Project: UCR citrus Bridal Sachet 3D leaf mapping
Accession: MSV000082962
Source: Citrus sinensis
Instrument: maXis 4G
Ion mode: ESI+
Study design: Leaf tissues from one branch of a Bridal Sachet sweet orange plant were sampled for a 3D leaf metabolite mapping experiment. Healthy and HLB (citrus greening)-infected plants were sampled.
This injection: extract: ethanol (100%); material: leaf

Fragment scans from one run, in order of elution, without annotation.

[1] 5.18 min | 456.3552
strong (>30%): 117.087 175.129 439.332 456.355
medium (5-30%): 118.109 131.105 147.045 225.197 233.178 237.057 263.053 265.047 266.221 284.010 291.216 323.242 406.469 416.131

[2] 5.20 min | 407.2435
strong (>30%): 407.243
medium (5-30%): 185.133 193.017 215.074 215.136 222.085 229.077 241.071 243.079 267.112 319.108 366.105 371.145 379.176 405.119 405.252
weak (<5%): 171.105 212.024

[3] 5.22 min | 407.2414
strong (>30%): 405.146 407.241
medium (5-30%): 117.084 175.133 185.037 201.047 230.162 241.063 263.058 273.886 331.084 354.077 357.035 370.074 374.113 375.094 390.113 405.262

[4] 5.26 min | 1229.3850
strong (>30%): 425.123
medium (5-30%): 395.076 410.099 426.126 827.254 828.257

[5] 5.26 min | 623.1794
strong (>30%): 401.071 623.180
medium (5-30%): 320.041 339.067 344.058 379.056 387.075 392.075 402.077 409.086 410.086 416.094 425.114 594.150
weak (<5%): 330.047 386.050 392.267 417.082

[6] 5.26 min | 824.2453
strong (>30%): 425.122
medium (5-30%): 395.075 410.097 426.126
weak (<5%): 396.080 401.073 623.180 623.678

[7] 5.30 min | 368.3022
strong (>30%): 117.087 175.132 351.276 366.106
medium (5-30%): 101.090 102.061 135.102 151.817 159.153 172.081 173.134 177.146 289.170 313.161 332.063 351.161 352.284 368.302

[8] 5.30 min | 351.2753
strong (>30%): 117.088 175.132
medium (5-30%): 77.057 101.092 116.077 118.093 119.066 147.082 151.113 159.141 177.146 219.047 233.184 235.191 293.234 300.068 349.193 351.273

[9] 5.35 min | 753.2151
strong (>30%): 365.100
medium (5-30%): 335.055 366.104 411.107 412.111

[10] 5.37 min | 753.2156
strong (>30%): 365.102
medium (5-30%): 107.090 179.070 335.066 366.099 367.101 368.099 379.169 396.086 400.008 407.231 408.246 469.098 485.136 515.862 530.275 646.767 677.220

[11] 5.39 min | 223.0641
strong (>30%): 118.929 223.066
medium (5-30%): 131.002 131.083 149.022 162.965 164.986 170.959 177.051 180.997 200.964 207.029 210.015

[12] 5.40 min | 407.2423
strong (>30%): 407.242
medium (5-30%): 405.141
weak (<5%): 135.114 145.012 225.045 238.040 245.103 277.143 281.178 295.137 298.864 303.127 323.016 362.844 368.101 373.091 375.093 405.226

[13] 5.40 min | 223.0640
strong (>30%): 83.081 130.047 147.063 149.018 177.127 191.000 192.040 193.003 209.012 223.061
medium (5-30%): 207.032

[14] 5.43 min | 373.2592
strong (>30%): 373.260
medium (5-30%): 149.009 149.058 149.127 155.057 166.156 244.093 245.071 275.205 293.123 315.072 318.076 329.105 342.062 343.073 360.084 361.092 371.156

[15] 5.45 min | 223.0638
strong (>30%): 209.011 223.063
medium (5-30%): 125.087 148.984 159.965 170.935 179.003 188.976 190.984 200.092 203.095 205.118 208.958 213.013 221.113 221.174

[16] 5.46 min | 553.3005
strong (>30%): 553.301
medium (5-30%): 99.080 117.087 147.065 149.135 175.125 201.036 235.192 247.068 266.128 303.078 323.154 330.898 353.256 395.995 479.261 542.731 551.278

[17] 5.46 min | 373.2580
strong (>30%): 371.243 373.258
medium (5-30%): 284.695 301.053 329.056 343.084 355.186 371.206
weak (<5%): 202.072 209.129 317.064 345.105 353.092 355.082

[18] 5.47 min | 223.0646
strong (>30%): 109.100 121.020 130.045 149.026 157.077 177.052 205.124 208.029 209.007 214.980 223.062
medium (5-30%): 162.965 196.958

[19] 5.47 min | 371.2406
strong (>30%): 371.240
medium (5-30%): 343.080
weak (<5%): 93.065 136.938 221.155 226.044 250.145 258.015 261.109 277.029 285.018 300.921 313.032 314.079 317.065 325.023 328.660 358.095

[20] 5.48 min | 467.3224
strong (>30%): 101.057
medium (5-30%): 117.085 197.058 203.062 225.085 239.931 252.048 264.711 302.145 322.116 337.162 341.065 351.230 366.978 376.143 380.027 384.314 397.861

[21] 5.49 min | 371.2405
strong (>30%): 371.242
medium (5-30%): 369.225
weak (<5%): 157.021 177.012 192.955 197.007 207.061 243.126 246.050 265.963 266.899 277.223 315.084 321.032 322.997 352.265 358.110 360.085

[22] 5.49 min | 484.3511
strong (>30%): 101.057 217.146 467.324
medium (5-30%): 85.020 99.077 102.060 117.081 141.053 160.107 195.114 201.065 201.175 309.045 407.187 431.187 468.324 471.338 482.774

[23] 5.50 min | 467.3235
strong (>30%): 101.057
medium (5-30%): 97.097 99.074 113.060 159.100 179.104 183.068 196.083 269.108 270.127 280.195 285.103 287.114 290.885 381.175 407.250 427.106 433.156

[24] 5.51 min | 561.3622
strong (>30%): 561.361
medium (5-30%): 175.134 559.345
weak (<5%): 117.094 186.092 233.167 271.000 277.125 329.188 433.789 458.482 481.170 517.189 518.197 536.128 541.418 558.421 559.416

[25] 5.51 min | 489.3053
strong (>30%): 489.312
medium (5-30%): 85.023 165.055 193.145 229.010 241.175 345.415 355.168 359.206 374.235 387.781 408.113 429.219 444.175 464.556 465.461 486.174 487.795

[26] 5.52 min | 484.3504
strong (>30%): 101.056 308.036
medium (5-30%): 121.063 159.142 162.135 219.157 256.093 275.174 295.027 311.026 322.050 325.734 338.059 348.239 445.664 450.202 450.354 467.303

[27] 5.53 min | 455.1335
strong (>30%): 455.136
medium (5-30%): 425.088 426.086 440.107
weak (<5%): 145.100 215.145 239.097 307.134 321.123 395.079 397.089 409.133 427.091 433.166 433.670 434.323 436.240 453.260

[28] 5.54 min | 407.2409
strong (>30%): 407.243
medium (5-30%): 111.076 115.075 133.026 175.140 229.033 249.139 282.947 285.101 374.100 384.147 390.104 395.143 396.185 405.112 405.149 405.226 405.271

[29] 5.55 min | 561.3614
strong (>30%): 561.363
weak (<5%): 100.045 175.126 177.100 235.183 261.105 292.225 316.204 329.306 336.058 343.194 401.221 431.115 456.132 517.192 518.204 558.409 559.418

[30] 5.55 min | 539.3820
strong (>30%): 115.074 117.087 175.134 308.039 517.194 518.196
medium (5-30%): 116.078 173.112 315.072 322.057 369.043 401.219 481.138 481.171 518.290 519.176 521.146 537.336

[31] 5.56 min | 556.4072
strong (>30%): 556.409
medium (5-30%): 102.096 115.074 117.088 118.093 128.058 175.130 207.032 231.165 233.176 346.155 349.255 405.283 442.542 517.188 518.204 521.357 539.359

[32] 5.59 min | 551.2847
strong (>30%): 551.287
medium (5-30%): 115.071 133.968 143.015 163.057 174.095 220.093 245.144 358.097 359.110 449.776 457.335 497.262 511.056 524.032 525.987 536.193 549.270

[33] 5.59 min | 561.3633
strong (>30%): 561.362
medium (5-30%): 517.196
weak (<5%): 91.034 165.049 179.067 291.069 401.210 451.259 472.661 479.207 481.116 481.158 526.938 541.363 558.283 559.139 559.283 559.447

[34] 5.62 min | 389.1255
strong (>30%): 389.127
medium (5-30%): 188.050 197.008 212.034 227.046 230.042 234.069 285.072 299.067 331.085 332.084 344.107 344.147 345.420 356.092 359.124 373.089 387.094

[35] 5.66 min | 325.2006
strong (>30%): 323.149
weak (<5%): 244.132 287.082

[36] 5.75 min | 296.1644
strong (>30%): 131.046 135.076 166.122 296.167
medium (5-30%): 80.049 103.052 105.067 120.061 129.068 132.047 133.069 183.052 187.143 207.059 225.135 239.128 248.237 278.247

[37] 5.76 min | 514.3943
strong (>30%): 117.084 175.130 497.371 514.395
medium (5-30%): 163.146 195.082 233.178 259.205 291.219 313.182 353.269 375.950 407.302 409.419 410.972 420.987 434.066 498.361

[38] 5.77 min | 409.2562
strong (>30%): 409.255
medium (5-30%): 87.039 101.095 187.040 204.162 230.896 285.109 298.106 303.972 304.883 340.157 359.023 361.217 377.134
weak (<5%): 309.171 323.121 326.216 389.893

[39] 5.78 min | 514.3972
strong (>30%): 117.088 175.133 233.187 514.399
medium (5-30%): 89.057 157.120 191.174 261.222 281.174 291.225 308.035 317.897 382.128 401.203 439.327 454.026 497.314 497.360

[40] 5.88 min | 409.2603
strong (>30%): 409.259
medium (5-30%): 157.130 164.929 175.130 177.107 187.024 215.103 221.177 225.158 227.039 295.986 316.075 343.053 376.072 378.421 391.206 392.023 406.702

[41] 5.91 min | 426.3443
strong (>30%): 117.090 159.134 233.171 409.314 410.316 426.340
medium (5-30%): 87.074 101.088 173.083 191.109 234.168 282.981 315.105 331.202 350.170 367.255 369.684 375.980

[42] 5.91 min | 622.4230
strong (>30%): 323.145 622.428
medium (5-30%): 121.057 133.077 141.016 149.099 155.069 324.145 324.171 404.974 413.300 491.289 511.192 565.133 573.143 593.271 620.377 620.440

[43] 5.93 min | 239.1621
strong (>30%): 239.164
medium (5-30%): 93.067 107.082 149.055 149.127 161.134 167.101 183.004 209.017

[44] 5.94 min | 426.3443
strong (>30%): 117.089 175.131 409.318 426.348
medium (5-30%): 101.092 159.136 217.181 233.124 233.175 297.152 313.073 330.067 351.278 352.278 364.167 370.126 410.319 415.197

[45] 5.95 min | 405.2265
strong (>30%): 405.227
medium (5-30%): 347.075
weak (<5%): 188.087 233.044 233.133 233.175 244.097 275.211 285.097 307.927 313.162 325.847 373.095 376.214 385.186 391.085 398.194 403.138

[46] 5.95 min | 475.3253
strong (>30%): 475.329
medium (5-30%): 173.092 177.105 200.951 225.041 257.058 273.189 303.107 308.092 366.169 379.255 405.141 417.209 427.125 447.176 453.086 458.119 465.192

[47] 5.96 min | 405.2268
strong (>30%): 405.226
medium (5-30%): 347.078 375.072
weak (<5%): 149.064 297.126 303.011 303.141 317.026 329.060 333.052 342.973 355.923 357.062 359.110 376.071 390.072 390.120 403.143

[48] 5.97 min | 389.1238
strong (>30%): 285.096 389.128
medium (5-30%): 186.069 187.132 205.118 241.087 293.061 301.059 307.937 331.081 331.190 333.172 343.101 355.075 373.276 374.098 381.103 382.656

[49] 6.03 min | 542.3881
strong (>30%): 101.056 525.369 542.388
medium (5-30%): 101.093 102.061 159.098 181.064 217.140 255.972 275.181 277.053 293.245 345.048 442.977 481.091 525.442 526.368 527.369

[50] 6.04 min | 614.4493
strong (>30%): 117.089 614.444
medium (5-30%): 115.072 118.097 153.015 155.070 175.133 177.053 291.223 331.242 335.013 339.068 405.277 463.098 499.236 543.052 598.418 611.344

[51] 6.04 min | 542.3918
strong (>30%): 101.055 102.060 159.103 217.148 422.230 481.109 498.489 525.375 542.393
medium (5-30%): 141.072 193.142 265.146 299.197 311.226 358.238 373.081 433.944 439.526

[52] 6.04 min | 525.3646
strong (>30%): 101.056
medium (5-30%): 102.061 127.031 159.103 173.089 197.143 232.040 232.135 359.149 372.658 389.120 462.238 462.693 475.047 477.230 481.350 503.086 517.089

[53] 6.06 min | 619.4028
strong (>30%): 619.404
medium (5-30%): 616.452
weak (<5%): 115.074 117.091 148.040 193.117 233.180 234.177 333.157 349.318 351.414 382.257 482.087 517.700 574.999 607.765 617.385 617.451

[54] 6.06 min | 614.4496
strong (>30%): 614.449
medium (5-30%): 115.073 117.090 155.105 162.027 175.131 178.060 193.146 231.152 233.163 291.220 303.147 326.991 444.049 471.737 583.197 589.782 597.416

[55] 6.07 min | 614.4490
strong (>30%): 175.133 614.453
medium (5-30%): 115.076 117.088 171.107 177.114 195.118 233.178 281.172 291.215 331.135 349.283 357.230 405.290 504.224 526.518 579.444 612.358

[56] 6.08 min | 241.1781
strong (>30%): 81.027 139.071
medium (5-30%): 94.065 99.038 143.063 153.086 159.960 177.170 183.139 195.066 213.150 225.149 231.147
weak (<5%): 167.101

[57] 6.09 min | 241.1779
strong (>30%): 81.025 241.176
medium (5-30%): 109.060 131.044 131.069 139.069 142.057 153.087 154.091 182.124 183.131 199.004
weak (<5%): 97.054 110.077 135.083 139.044 177.986 183.230

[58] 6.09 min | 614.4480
strong (>30%): 614.448
medium (5-30%): 83.084 115.073 117.089 175.131 176.132 179.051 233.174 266.919 291.227 308.062 349.256 398.184 407.292 437.106 479.219 579.403 597.427

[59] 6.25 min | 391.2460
strong (>30%): 389.122 391.248
medium (5-30%): 133.076 173.106 259.300 279.923 285.014 285.097 300.972 313.072 331.079 341.060 350.058 356.092 357.095 358.964 359.080 389.233

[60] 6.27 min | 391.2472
strong (>30%): 389.126 391.246
weak (<5%): 171.049 233.106 269.176 278.097 315.018 316.056 316.913 331.086 341.071 348.951 356.087 358.097 359.070 360.086 365.013 370.011

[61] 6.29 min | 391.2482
strong (>30%): 391.248
medium (5-30%): 389.126
weak (<5%): 120.078 133.084 210.067 212.999 226.071 255.091 257.067 292.102 299.049 305.109 315.068 318.213 347.188 356.099 358.963 375.101

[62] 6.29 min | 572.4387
strong (>30%): 117.088 572.439
medium (5-30%): 99.076 129.044 175.126 183.177 233.172 255.119 348.842 357.198 362.848 387.102 388.239 516.154 527.012 555.420 556.457 569.310

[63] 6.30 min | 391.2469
strong (>30%): 389.124 391.247
medium (5-30%): 331.086 331.893 359.081
weak (<5%): 84.041 188.008 267.043 285.011 319.132 332.062 338.090 340.992 358.965 360.081 374.102 385.211 389.178

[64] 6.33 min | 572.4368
strong (>30%): 117.089 233.176 572.435
medium (5-30%): 77.055 149.118 161.133 175.128 189.142 253.073 259.024 275.281 311.224 349.265 367.082 428.206 544.073 555.423 569.337

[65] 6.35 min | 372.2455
strong (>30%): 372.247
medium (5-30%): 356.215
weak (<5%): 109.019 133.064 171.101 195.136 235.124 241.177 257.203 268.111 277.052 284.029 284.161 307.141 329.213 333.071 357.103 357.224

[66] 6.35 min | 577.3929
strong (>30%): 575.386 577.398
medium (5-30%): 138.134 149.058 175.114 219.108 247.942 251.073 277.209 299.034 311.122 359.117 389.145 405.160 509.076 510.073 559.368 561.407

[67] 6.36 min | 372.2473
strong (>30%): 372.247
medium (5-30%): 199.139 205.084 210.900 222.144 252.135 295.232 297.208 313.034 341.187 343.146 356.215
weak (<5%): 203.149 222.918 275.963 325.169 328.908 357.216

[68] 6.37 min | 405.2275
strong (>30%): 405.225
medium (5-30%): 113.957 145.026 158.010 172.938 173.043 190.951 218.861 225.979 301.169 301.893 341.128 345.156 359.158 373.087 382.109 386.215 403.130

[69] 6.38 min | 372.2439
strong (>30%): 372.244
medium (5-30%): 146.109 155.068 155.090 163.105 178.987 189.096 197.097 253.082 273.194 275.199 285.011 317.064 327.199 345.062 356.209 357.228 360.079

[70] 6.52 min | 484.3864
strong (>30%): 101.091 117.088 159.138 175.131 467.364 484.388
medium (5-30%): 115.070 217.172 233.186 253.076 273.070 280.959 425.211 425.319 428.163 468.367 469.361 471.338

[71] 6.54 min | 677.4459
strong (>30%): 677.445
medium (5-30%): 674.524
weak (<5%): 115.077 169.079 175.129 177.153 189.146 277.123 322.959 390.136 441.147 454.219 465.189 551.130 565.242 602.778 675.449 675.514

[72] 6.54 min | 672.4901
strong (>30%): 117.087 175.131 231.012 233.179 372.942 669.424 670.416 672.493
medium (5-30%): 124.066 268.117 281.165 285.252 300.774 305.148 405.288 439.368 453.216 475.319

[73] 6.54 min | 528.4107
strong (>30%): 145.123 165.087 207.130 281.187 316.128 372.191 419.152 511.385 526.281 528.416
medium (5-30%): 91.037 161.130 171.114 193.133 204.153 449.176 491.316 508.317

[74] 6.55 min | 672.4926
strong (>30%): 175.135 672.488
medium (5-30%): 117.089 210.038 275.225 291.218 314.129 398.415 407.305 465.234 467.748 502.189 653.537 669.423 670.284 670.353 670.419 670.457
